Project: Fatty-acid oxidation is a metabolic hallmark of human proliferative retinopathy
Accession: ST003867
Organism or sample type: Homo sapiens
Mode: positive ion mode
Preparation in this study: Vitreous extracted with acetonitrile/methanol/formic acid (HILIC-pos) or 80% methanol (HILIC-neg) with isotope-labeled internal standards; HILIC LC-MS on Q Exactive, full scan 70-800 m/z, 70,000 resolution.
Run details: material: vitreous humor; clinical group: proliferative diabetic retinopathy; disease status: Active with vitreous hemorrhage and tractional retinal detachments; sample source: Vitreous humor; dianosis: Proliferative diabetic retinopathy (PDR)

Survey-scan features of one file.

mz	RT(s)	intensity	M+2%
90.091	424	8.4e5	-
344.279	424	4.2e5	-
254.009	424	1.4e5	-
228.196	424	2.1e5	-
302.012	424	1.3e5	-
312.041	425	6.8e5	-
397.130	425	5.5e5	-
482.219	425	1.9e5	-
116.082	425	1.6e5	-
126.066	425	1.4e5	-
329.142	425	8.3e5	-
87.100	425	7.5e5	-
132.105	425	2.0e5	-
244.053	425	1.6e5	-
134.106	425	1.2e5	-
132.099	426	2.0e5	22
263.196	426	5.0e5	-
342.264	426	1.8e5	-
210.058	426	1.7e5	-
136.048	427	1.5e6	-
150.128	427	9.1e5	-
192.159	427	7.2e5	-
144.982	427	6.9e5	-
194.022	427	4.6e5	-
115.069	427	2.5e5	-
184.985	427	1.7e5	-
138.995	427	1.4e5	-
245.074	427	1.3e5	-
162.112	427	1.3e5	-
104.082	427	1.2e5	-
133.032	427	1.4e6	-
173.136	427	5.6e5	-
154.123	427	5.5e5	-
128.143	427	4.2e5	-
799.668	427	2.3e5	-
273.254	427	1.3e5	-
347.099	428	1.4e5	-
415.086	428	1.3e5	-
184.073	428	2.9e5	-
104.053	429	1.0e6	4
785.653	429	6.6e5	-
83.060	429	6.3e5	-
329.997	429	2.5e5	-
86.060	429	1.5e5	-
167.093	430	2.8e5	-
144.982	430	7.2e5	-
214.141	430	4.5e5	-
787.669	430	4.1e5	-
155.126	431	1.7e6	-
119.085	431	6.7e5	-
352.072	431	2.1e5	-
387.130	431	1.5e5	-
95.085	431	1.5e5	-
228.098	431	1.1e5	-
216.097	431	1.7e6	-
137.096	431	1.5e6	-
155.106	431	8.2e5	-
210.089	431	4.6e5	-
172.390	431	3.3e5	-
235.142	431	2.9e5	-
779.603	431	2.2e5	-
171.878	431	2.1e5	-
284.084	431	1.6e5	-
409.205	431	1.2e5	-
759.638	432	4.0e5	16
109.101	432	3.0e5	-
788.672	432	2.1e5	-
83.060	432	6.3e5	-
165.113	432	6.1e5	-
128.082	432	4.8e5	-
757.621	432	4.7e5	-
369.174	432	2.2e5	-
437.161	432	1.4e5	-
329.142	433	3.7e5	-
152.071	433	1.8e5	-
397.130	433	3.0e5	-
123.092	433	1.1e5	-
217.107	434	6.1e5	-
781.620	434	1.7e5	-
114.066	434	1.2e6	-
75.100	434	8.3e5	-
312.040	434	6.8e5	-
316.248	435	1.1e6	-
753.588	435	5.1e5	13
292.132	435	1.2e5	-
727.573	435	1.1e5	-
118.065	435	5.6e5	-
278.117	435	1.7e5	-
705.591	435	1.5e5	14
731.606	436	1.1e6	10
729.590	436	1.0e6	-
217.107	436	6.0e5	-
260.124	436	2.2e5	-
175.071	436	1.7e5	-
165.113	436	1.4e6	-
134.117	436	8.7e5	-
90.977	436	8.1e5	-
158.964	437	1.1e6	-
751.572	437	6.0e5	-
116.093	437	4.4e5	-
216.923	437	2.2e5	-
130.109	437	7.8e5	-
314.232	437	5.5e5	-
270.978	437	3.7e5	-
156.099	437	1.4e5	-
165.113	438	1.5e6	-
104.107	438	7.7e5	-
717.590	438	1.2e5	-
701.559	438	1.3e5	-
126.066	438	1.2e5	-
739.572	438	1.1e5	-
192.159	439	1.4e6	-
131.112	439	4.8e5	-
793.544	439	1.8e6	11
214.141	439	1.3e6	-
305.157	439	1.9e5	-
791.528	439	1.8e5	-
723.540	440	3.1e5	-
130.106	440	1.7e5	-
70.540	441	2.8e5	-
236.071	441	1.1e6	-
736.856	441	1.0e6	-
132.003	441	9.5e5	-
771.352	441	4.2e5	-
88.087	441	2.3e5	-
129.052	441	2.3e5	-
85.648	441	2.3e5	-
668.869	441	1.8e5	-
227.340	442	5.6e5	-
226.565	442	3.5e5	-
193.131	442	1.8e5	-
107.727	442	1.7e5	-
413.266	442	1.5e5	-
703.364	442	1.4e5	-
131.106	442	7.6e5	-
157.084	442	7.1e5	-
113.082	442	4.4e5	-
239.089	442	3.4e5	-
78.094	442	2.8e5	-
159.192	442	2.4e5	-
85.051	442	2.1e5	-
226.561	442	1.8e5	-
90.730	442	1.3e5	-
301.141	442	1.3e5	-
185.115	443	6.9e5	-
737.358	443	2.5e5	-
180.006	443	1.7e5	-
158.737	443	1.5e5	-
220.167	443	1.4e5	-
100.757	443	1.2e5	-
226.940	443	3.2e5	-
199.991	443	3.0e5	-
227.044	443	2.1e5	-
216.922	443	1.9e5	-
245.222	443	1.5e5	-
237.075	443	1.4e5	-
250.051	443	1.3e5	-
226.986	443	1.3e5	-
261.131	444	1.8e5	-
164.074	444	1.2e5	-
225.299	444	1.1e5	-
86.096	444	9.2e5	-
147.047	444	1.9e5	-
711.541	445	1.3e5	-
400.170	445	1.2e5	-
310.201	445	1.1e6	-
697.525	445	3.4e5	-
332.183	445	2.7e5	-
765.512	445	2.4e5	-
217.104	445	1.2e5	-
407.116	445	1.1e5	-
88.076	446	1.5e6	-
269.126	446	9.9e5	-
288.217	446	9.2e5	-
247.144	446	4.4e5	-
675.543	446	1.5e5	-
337.113	446	1.2e5	-
102.128	446	7.4e5	-
312.217	446	1.5e5	-
162.050	447	3.0e5	-
173.078	447	1.7e5	-
75.100	447	2.6e5	-
72.081	448	1.8e6	-
118.086	448	1.8e6	-
118.065	448	5.7e5	-
70.065	448	1.8e5	-
192.159	448	1.4e5	-
126.136	448	5.3e5	-
80.131	449	1.8e6	-
501.987	449	5.4e5	-
434.000	449	4.5e5	-
230.037	450	5.8e5	-
505.073	450	3.8e5	-
573.061	450	3.7e5	-
437.086	450	3.3e5	-
569.975	450	2.3e5	-
366.012	450	2.0e5	-
185.165	450	1.8e5	-
637.962	450	1.6e5	-
641.048	450	1.5e5	-
705.949	450	1.2e5	-
440.172	450	6.3e5	-
576.147	450	2.7e5	-
508.159	450	2.4e5	-
644.134	450	2.2e5	-
715.207	450	1.4e5	-
647.220	450	1.3e5	-
301.111	451	1.3e6	-
516.210	451	2.1e5	-
584.197	451	2.0e5	-
652.184	451	1.8e5	-
438.627	451	1.2e5	-
309.161	452	6.0e5	-
448.222	452	5.4e5	-
182.985	452	3.6e5	-
79.125	452	2.0e5	-
88.112	452	1.8e5	-
723.258	452	1.5e5	-
174.124	452	1.3e5	-
655.270	452	1.3e5	-
377.149	452	1.8e6	-
125.130	452	2.7e5	-
141.066	452	2.7e5	-
141.959	452	2.6e5	-
581.111	452	2.0e5	-
184.985	452	1.8e5	-
456.272	452	1.7e5	-
445.136	452	1.4e5	-
385.199	453	3.1e5	-
513.123	453	1.6e5	-
151.084	453	1.6e5	-
238.088	453	1.5e5	-
178.024	453	1.2e5	-
306.075	453	1.5e6	-
148.097	453	5.6e5	-
510.037	453	1.4e5	-
192.061	454	2.2e5	-
102.128	454	1.3e6	-
130.086	454	1.5e5	-
328.035	454	1.1e5	-
319.165	455	2.0e5	-
158.964	456	1.6e6	-
130.159	456	3.2e5	-
176.067	456	2.8e5	-
250.178	456	3.3e5	-
217.107	457	7.3e5	-
284.186	457	2.2e5	-
300.107	457	2.0e5	-
228.196	457	1.8e5	-
270.978	457	1.5e5	-
129.052	457	1.4e5	-
202.068	457	2.5e5	-
322.887	457	1.8e5	-
254.899	457	1.6e5	-
232.917	457	1.4e5	-
332.243	457	1.3e5	-
164.930	458	5.4e5	-
142.948	458	2.8e5	-
172.094	458	1.4e5	-
128.107	458	1.2e5	-
242.925	459	8.4e5	-
180.904	459	1.8e5	-
642.200	459	1.8e5	-
106.951	459	1.8e5	-
106.086	459	1.7e5	-
174.938	459	1.5e5	-
164.029	459	1.4e5	-
446.888	459	1.4e5	-
378.900	459	1.2e5	-
266.152	459	2.9e5	-
148.060	459	2.2e5	-
193.998	459	1.4e5	-
260.186	460	1.2e6	-
132.102	460	9.2e5	-
258.899	460	7.1e5	-
298.141	460	2.0e5	-
196.878	460	2.0e5	-
180.003	461	7.9e5	-
426.822	461	1.6e5	-
190.912	461	1.2e6	13
118.123	461	6.9e5	-
174.896	461	2.6e5	-
510.783	461	1.5e5	-
458.770	462	5.7e5	45
542.731	462	4.7e5	49
442.796	462	4.2e5	-
526.757	462	3.6e5	-
374.808	462	2.6e5	-
294.843	462	1.6e5	-
528.755	462	1.5e5	-
252.045	462	1.4e5	-
444.794	462	1.3e5	-
126.921	462	1.2e5	-
277.105	462	1.2e5	-
74.060	463	1.3e6	-
212.852	463	5.0e5	-
279.939	463	5.0e5	-
363.900	463	4.5e5	28
358.834	463	3.2e5	-
347.926	463	3.1e5	18
333.910	463	2.6e5	-
321.131	463	1.4e5	-
210.882	463	1.2e5	-
255.063	463	1.2e5	-
233.079	463	1.2e5	-
281.937	463	1.1e5	-
102.055	463	9.2e5	-
179.982	463	6.1e5	-
349.884	463	4.0e5	-
265.923	463	4.0e5	-
351.882	463	1.3e5	-
151.951	463	1.2e5	-
104.071	464	3.7e5	-
338.976	464	1.3e5	-
165.988	464	7.8e5	6
562.327	464	7.7e5	8
88.039	464	3.5e5	-
72.081	465	4.8e5	-
524.371	465	3.0e5	-
130.086	465	7.5e5	-
387.140	465	2.1e5	-
88.112	466	2.0e5	-
116.107	466	1.8e5	-
280.154	466	4.4e5	-
266.139	467	2.4e5	-
560.311	467	1.6e5	-
115.086	468	3.5e5	-
188.068	468	2.6e5	-
304.101	468	2.6e5	-
150.077	468	2.5e5	-
242.925	469	3.2e5	-
296.149	469	1.9e5	-
137.068	469	1.6e5	-
150.112	469	1.2e6	-
172.094	469	3.3e5	-
104.107	469	2.8e5	-
164.128	469	1.4e5	-
226.951	469	1.3e5	-
90.055	470	1.8e6	-
123.055	470	3.5e5	7
317.915	470	2.7e5	-
285.967	470	4.1e5	-
301.941	470	3.8e5	-
255.097	470	2.4e5	-
258.170	470	1.2e5	-
249.928	470	1.1e5	-
534.296	471	6.7e5	7
360.957	471	3.5e5	-
276.996	471	3.0e5	-
292.970	471	1.3e5	-
404.000	471	1.2e5	-
149.993	471	1.8e6	7
329.010	471	1.3e6	5
344.984	471	1.0e6	15
496.340	471	9.9e5	3
388.026	471	3.1e5	13
635.030	471	1.3e5	-
372.052	472	5.8e5	7
518.322	472	3.8e5	-
261.022	472	3.7e5	7
440.039	472	1.5e5	-
662.098	472	1.3e5	-
120.102	472	1.8e6	-
313.036	472	9.8e5	-
356.078	472	6.9e5	-
245.048	472	5.2e5	-
619.056	472	1.6e5	-
551.069	472	1.4e5	-
603.083	472	1.4e5	-
508.027	472	1.4e5	-
424.065	472	1.3e5	-
646.124	472	1.3e5	-
467.108	472	1.1e5	-
535.095	473	1.6e5	-
318.191	474	5.4e5	-
184.090	474	4.1e5	-
304.212	474	5.4e5	-
146.117	474	3.9e5	-
269.994	474	3.1e5	-
245.053	475	4.0e5	6
229.079	475	1.3e5	-
84.911	475	5.6e5	-
86.909	475	2.3e5	-
118.061	475	1.6e5	-
164.920	475	1.3e5	-
242.925	476	3.0e5	-
166.123	476	1.5e5	-
268.152	476	1.2e5	-
241.203	476	1.2e5	-
226.951	477	3.8e5	-
100.076	477	1.5e6	-
90.977	477	1.9e5	-
164.930	477	1.7e5	-
176.029	477	1.6e5	-
158.964	477	1.4e5	-
86.060	477	1.3e5	-
132.065	478	1.4e6	-
151.951	478	2.7e5	-
271.952	478	1.4e5	-
120.003	478	5.3e5	-
